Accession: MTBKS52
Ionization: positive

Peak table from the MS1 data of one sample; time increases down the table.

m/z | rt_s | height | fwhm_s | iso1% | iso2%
180.986 | 1092 | 8.1e0 | 4 | - | -
184.990 | 1093 | 1.8e1 | 5 | - | -
234.953 | 1093 | 1.1e1 | 8 | - | -
303.885 | 1093 | 2.6e1 | 3 | - | -
131.976 | 1093 | 1.2e1 | 3 | - | -
305.891 | 1093 | 1.2e1 | 3 | - | -
304.901 | 1094 | 2.3e1 | 6 | - | -
510.811 | 1095 | 3.0e0 | 4 | - | -
126.973 | 1095 | 1.8e1 | 4 | - | -
408.789 | 1096 | 3.4e1 | 7 | - | -
100.015 | 1096 | 1.0e1 | 5 | - | -
169.977 | 1096 | 1.2e1 | 3 | - | -
163.948 | 1097 | 8.1e0 | 3 | - | -
102.950 | 1097 | 4.1e0 | 3 | - | -
163.934 | 1098 | 6.1e0 | 3 | - | -
146.983 | 1098 | 3.0e0 | 4 | - | -
240.879 | 1098 | 2.0e0 | 4 | - | -
288.883 | 1099 | 6.3e0 | 4 | - | -
165.452 | 1099 | 3.0e0 | 5 | - | -
117.938 | 1100 | 2.4e1 | 7 | - | -
138.976 | 1100 | 6.4e0 | 6 | - | -
187.963 | 1100 | 5.1e0 | 4 | - | -
174.949 | 1101 | 2.0e0 | 4 | - | -
158.004 | 1102 | 8.6e0 | 5 | - | -
361.810 | 1102 | 5.1e0 | 4 | - | -
241.889 | 1102 | 1.8e1 | 5 | 28 | -
414.754 | 1102 | 1.0e1 | 6 | - | -
100.509 | 1103 | 1.0e1 | 3 | - | -
218.863 | 1103 | 5.1e0 | 4 | - | -
146.945 | 1104 | 1.3e1 | 2 | - | -
107.950 | 1104 | 6.1e0 | 7 | - | -
118.945 | 1105 | 2.3e1 | 6 | - | -
169.989 | 1106 | 6.1e0 | 7 | - | -
142.614 | 1106 | 4.1e0 | 3 | - | -
171.151 | 1106 | 3.0e0 | 4 | - | -
302.918 | 1106 | 2.0e0 | 5 | - | -
305.898 | 1106 | 8.1e0 | 7 | - | -
139.028 | 1106 | 2.0e0 | 4 | - | -
100.940 | 1107 | 1.2e1 | 5 | - | -
155.969 | 1107 | 4.1e0 | 4 | - | -
275.890 | 1108 | 7.1e0 | 5 | - | -
171.997 | 1108 | 5.9e0 | 6 | - | -
117.935 | 1109 | 2.4e1 | 5 | - | -
129.961 | 1109 | 4.1e0 | 6 | - | -
263.870 | 1109 | 2.8e1 | 5 | - | -
115.967 | 1109 | 1.5e1 | 4 | - | -
241.892 | 1109 | 1.2e1 | 4 | - | -
112.015 | 1109 | 7.1e0 | 4 | - | -
102.095 | 1109 | 4.1e0 | 9 | - | -
525.749 | 1109 | 2.0e0 | 4 | - | -
114.972 | 1110 | 2.6e1 | 4 | - | -
156.974 | 1110 | 1.3e1 | 2 | - | -
131.935 | 1110 | 5.1e0 | 6 | - | -
217.870 | 1110 | 4.1e0 | 6 | - | -
201.001 | 1110 | 3.0e0 | 4 | - | -
420.785 | 1110 | 6.1e0 | 6 | - | -
239.883 | 1110 | 3.0e0 | 4 | - | -
341.889 | 1111 | 2.0e0 | 8 | - | -
140.964 | 1111 | 1.2e1 | 10 | - | -
153.954 | 1111 | 5.1e0 | 7 | - | -
156.964 | 1112 | 9.9e0 | 6 | - | -
184.989 | 1113 | 8.1e0 | 4 | - | -
133.929 | 1113 | 3.0e0 | 2 | - | -
242.888 | 1114 | 6.6e0 | 4 | - | -
102.095 | 1114 | 4.1e0 | 9 | - | -
155.971 | 1114 | 3.0e0 | 5 | - | -
111.031 | 1114 | 7.1e0 | 4 | - | -
241.886 | 1115 | 1.5e1 | 5 | - | -
195.919 | 1115 | 6.5e0 | 3 | - | -
158.005 | 1115 | 6.1e0 | 5 | - | -
408.789 | 1115 | 2.0e1 | 8 | - | -
263.866 | 1116 | 1.7e1 | 4 | - | -
260.892 | 1116 | 9.1e0 | 6 | - | -
115.942 | 1116 | 6.1e0 | 4 | - | -
290.876 | 1116 | 4.1e0 | 3 | - | -
115.965 | 1117 | 1.0e1 | 4 | - | -
171.990 | 1118 | 5.9e0 | 5 | - | -
102.091 | 1118 | 7.1e0 | 4 | - | -
139.032 | 1118 | 7.1e0 | 3 | - | -
213.917 | 1118 | 3.0e0 | 6 | - | -
262.861 | 1119 | 1.3e1 | 4 | - | -
253.839 | 1120 | 3.0e0 | 4 | - | -
182.979 | 1121 | 2.5e1 | 3 | - | -
112.957 | 1121 | 9.1e0 | 3 | - | -
130.004 | 1121 | 3.0e0 | 3 | - | -
241.892 | 1121 | 1.4e1 | 13 | - | -
141.005 | 1121 | 4.1e0 | 5 | - | -
135.947 | 1122 | 2.4e1 | 21 | - | -
306.884 | 1122 | 2.0e0 | 5 | - | -
111.031 | 1122 | 4.1e0 | 2 | - | -
156.970 | 1123 | 8.9e0 | 5 | - | -
126.960 | 1123 | 8.4e0 | 4 | - | -
294.892 | 1123 | 2.0e0 | 5 | - | -
154.994 | 1123 | 8.3e0 | 4 | - | -
153.952 | 1124 | 3.0e0 | 4 | - | -
105.933 | 1124 | 2.0e0 | 5 | - | -
100.932 | 1124 | 1.2e1 | 17 | - | -
154.967 | 1124 | 1.0e1 | 3 | - | -
105.964 | 1127 | 4.1e0 | 5 | - | -
568.692 | 1127 | 2.0e0 | 5 | - | -
111.028 | 1127 | 6.1e0 | 4 | - | -
420.794 | 1128 | 5.1e0 | 5 | - | -
142.968 | 1129 | 2.8e1 | 6 | - | -
111.968 | 1129 | 8.3e0 | 6 | - | -
186.961 | 1130 | 3.3e1 | 17 | - | -
146.943 | 1130 | 1.9e1 | 13 | - | -
114.973 | 1130 | 1.3e1 | 4 | - | -
176.979 | 1130 | 4.1e0 | 5 | - | -
137.971 | 1131 | 7.1e0 | 4 | - | -
115.966 | 1132 | 6.1e0 | 6 | - | -
100.937 | 1132 | 9.1e0 | 6 | - | -
144.943 | 1132 | 5.7e0 | 5 | - | -
235.868 | 1133 | 8.1e0 | 6 | - | -
140.966 | 1133 | 8.1e0 | 3 | - | -
102.094 | 1133 | 7.1e0 | 6 | - | -
262.863 | 1134 | 1.2e1 | 4 | - | -
106.993 | 1134 | 5.1e0 | 7 | - | -
408.788 | 1135 | 1.1e1 | 6 | - | -
103.959 | 1135 | 3.0e0 | 2 | - | -
101.969 | 1135 | 6.1e0 | 4 | - | -
193.927 | 1136 | 5.1e0 | 7 | - | -
126.980 | 1136 | 4.1e0 | 5 | - | -
140.993 | 1137 | 6.1e0 | 4 | - | -
139.965 | 1138 | 1.8e1 | 5 | - | -
146.936 | 1138 | 1.6e1 | 4 | - | -
105.961 | 1138 | 4.1e0 | 5 | - | -
135.950 | 1139 | 2.8e1 | 4 | - | -
303.892 | 1139 | 1.1e1 | 4 | - | -
102.090 | 1139 | 4.1e0 | 4 | - | -
241.883 | 1140 | 1.1e1 | 4 | - | -
111.973 | 1140 | 6.1e0 | 5 | - | -
160.962 | 1141 | 4.1e0 | 4 | - | -
261.862 | 1141 | 3.0e0 | 7 | - | -
163.939 | 1141 | 1.5e1 | 6 | - | -
391.780 | 1141 | 2.0e0 | 6 | - | -
114.974 | 1142 | 1.0e1 | 4 | - | -
235.871 | 1142 | 9.1e0 | 5 | - | -
101.939 | 1142 | 4.1e0 | 4 | - | -
131.938 | 1143 | 6.1e0 | 3 | - | -
185.991 | 1143 | 3.0e0 | 3 | - | -
135.946 | 1143 | 2.9e1 | 8 | - | -
470.815 | 1143 | 4.1e0 | 5 | - | -
102.012 | 1144 | 6.1e0 | 5 | - | -
144.967 | 1144 | 5.3e0 | 5 | - | -
157.034 | 1145 | 3.0e0 | 4 | - | -
184.985 | 1145 | 9.1e0 | 5 | - | -
146.943 | 1146 | 1.5e1 | 4 | - | -
100.931 | 1146 | 1.3e1 | 4 | - | -
156.976 | 1146 | 6.1e0 | 4 | - | -
117.937 | 1146 | 3.3e1 | 53 | - | -
453.791 | 1146 | 9.1e0 | 6 | - | -
130.972 | 1147 | 2.8e1 | 5 | - | -
186.955 | 1148 | 2.4e1 | 2 | - | -
118.947 | 1148 | 3.5e1 | 2 | - | -
246.869 | 1148 | 1.3e1 | 3 | - | -
265.876 | 1149 | 3.0e0 | 4 | - | -
143.960 | 1151 | 3.1e1 | 12 | - | -
258.891 | 1151 | 1.5e1 | 4 | - | -
186.960 | 1151 | 3.1e1 | 4 | - | -
135.951 | 1151 | 2.8e1 | 6 | - | -
107.953 | 1152 | 1.4e1 | 4 | - | -
408.797 | 1152 | 9.1e0 | 8 | - | -
186.963 | 1154 | 2.4e1 | 6 | - | -
241.886 | 1154 | 7.1e0 | 4 | - | -
128.039 | 1154 | 2.0e0 | 4 | - | -
139.965 | 1155 | 1.8e1 | 9 | - | -
140.993 | 1155 | 8.1e0 | 6 | - | -
107.948 | 1156 | 1.7e1 | 5 | - | -
213.901 | 1156 | 2.0e0 | 5 | - | -
159.966 | 1157 | 1.1e1 | 2 | - | -
155.004 | 1157 | 6.1e0 | 4 | - | -
453.801 | 1158 | 6.7e0 | 3 | - | -
235.872 | 1158 | 5.1e0 | 4 | - | -
149.948 | 1158 | 2.0e0 | 4 | - | -
142.966 | 1159 | 1.5e1 | 7 | - | -
144.961 | 1160 | 5.1e0 | 6 | - | -
102.090 | 1160 | 6.2e0 | 5 | - | -
137.980 | 1160 | 3.0e0 | 3 | - | -
118.943 | 1161 | 2.9e1 | 5 | - | -
100.931 | 1161 | 8.1e0 | 5 | - | -
280.874 | 1161 | 3.0e0 | 4 | - | -
182.970 | 1161 | 9.9e0 | 4 | - | -
213.925 | 1162 | 4.7e0 | 4 | - | -
128.039 | 1162 | 4.1e0 | 5 | - | -
187.933 | 1163 | 3.0e0 | 4 | - | -
163.941 | 1163 | 1.5e1 | 5 | - | -
146.942 | 1163 | 1.2e1 | 5 | - | -
107.951 | 1163 | 1.0e1 | 6 | - | -
106.992 | 1164 | 3.0e0 | 3 | - | -
118.946 | 1164 | 2.9e1 | 5 | - | -
115.964 | 1164 | 4.7e0 | 6 | - | -
186.962 | 1165 | 3.4e1 | 4 | - | -
114.967 | 1166 | 1.1e1 | 4 | - | -
111.974 | 1166 | 5.1e0 | 7 | - | -
119.050 | 1166 | 4.1e0 | 5 | - | -
131.936 | 1166 | 4.1e0 | 5 | - | -
158.001 | 1168 | 7.5e0 | 3 | - | -
